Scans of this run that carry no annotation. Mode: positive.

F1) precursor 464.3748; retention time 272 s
[178.052 18 / 185.017 17 / 188.104 19 / 205.160 19 / 211.206 20 / 281.032 17 / 312.136 21 / 428.266 20 / 432.238 19 / 436.204 19 / 441.258 17 / 455.287 21 / 462.191 23 / 462.237 100]

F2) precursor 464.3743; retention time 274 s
[177.093 13 / 199.052 13 / 211.214 17 / 251.040 13 / 285.238 18 / 303.249 25 / 312.140 17 / 365.054 14 / 389.162 13 / 441.260 16 / 456.295 15 / 462.202 57 / 462.235 100 / 462.281 23]

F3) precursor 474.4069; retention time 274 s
[78.029 53 / 107.051 58 / 123.082 55 / 143.139 61 / 149.094 91 / 164.108 100 / 200.084 86 / 296.118 86 / 312.141 55 / 314.134 70 / 440.253 63 / 441.251 70 / 455.268 62 / 455.326 54]

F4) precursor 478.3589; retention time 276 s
[126.058 12 / 148.109 8 / 149.059 8 / 161.132 8 / 204.097 9 / 208.099 10 / 229.218 8 / 278.211 9 / 286.036 9 / 347.705 9 / 401.868 9 / 442.257 8 / 475.308 8 / 476.254 100]

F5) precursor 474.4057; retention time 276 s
[97.041 45 / 118.066 30 / 146.065 31 / 149.097 78 / 161.097 31 / 207.193 30 / 218.073 30 / 258.145 30 / 294.126 80 / 314.129 100 / 367.255 30 / 414.875 30 / 424.232 47 / 440.255 40]

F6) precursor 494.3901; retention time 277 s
[158.026 9 / 222.069 9 / 224.066 8 / 236.102 8 / 238.075 9 / 288.100 9 / 321.006 9 / 386.795 8 / 432.216 9 / 440.721 9 / 444.241 9 / 458.231 8 / 480.263 10 / 492.249 100]

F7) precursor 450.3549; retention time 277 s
[160.078 27 / 179.069 39 / 180.056 37 / 189.168 30 / 221.080 31 / 224.198 38 / 287.918 27 / 332.215 44 / 361.425 27 / 402.264 74 / 404.240 40 / 420.269 100 / 422.286 28 / 447.278 28]

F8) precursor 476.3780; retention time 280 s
[121.064 11 / 143.024 15 / 148.033 11 / 165.089 11 / 179.974 13 / 221.130 15 / 236.092 14 / 278.205 14 / 296.128 14 / 314.133 34 / 314.173 13 / 409.268 12 / 433.283 11 / 474.280 100]

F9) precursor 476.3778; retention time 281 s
[141.070 17 / 149.095 16 / 156.065 17 / 203.104 16 / 278.210 40 / 296.121 22 / 298.114 16 / 299.115 21 / 314.134 19 / 417.696 16 / 442.242 24 / 460.273 24 / 474.236 38 / 474.281 100]

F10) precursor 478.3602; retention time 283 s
[198.965 3 / 232.984 3 / 261.142 5 / 271.100 3 / 278.208 5 / 318.080 4 / 379.139 3 / 381.673 3 / 400.246 3 / 428.233 3 / 442.274 3 / 460.248 3 / 475.243 5 / 476.254 100]

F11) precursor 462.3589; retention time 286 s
[149.042 62 / 185.033 66 / 201.047 75 / 203.033 63 / 217.048 80 / 226.104 68 / 327.894 82 / 400.254 88 / 427.230 100 / 432.273 91 / 433.289 67 / 457.426 79 / 459.305 64 / 460.225 68]

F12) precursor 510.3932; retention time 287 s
[246.106 6 / 308.098 6 / 336.096 100 / 337.100 17 / 338.093 23 / 339.095 5 / 460.224 13 / 462.232 15 / 478.232 8 / 480.232 6 / 492.247 21 / 493.256 5 / 494.247 6 / 508.234 9]

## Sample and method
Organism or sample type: Cyanobacteria
Instrument: maXis
Preparation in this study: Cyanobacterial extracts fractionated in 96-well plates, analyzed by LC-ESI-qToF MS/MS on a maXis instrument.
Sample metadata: method: LC-ESI-qToF MS/MS, maXis
Dataset: Cyanobacteria
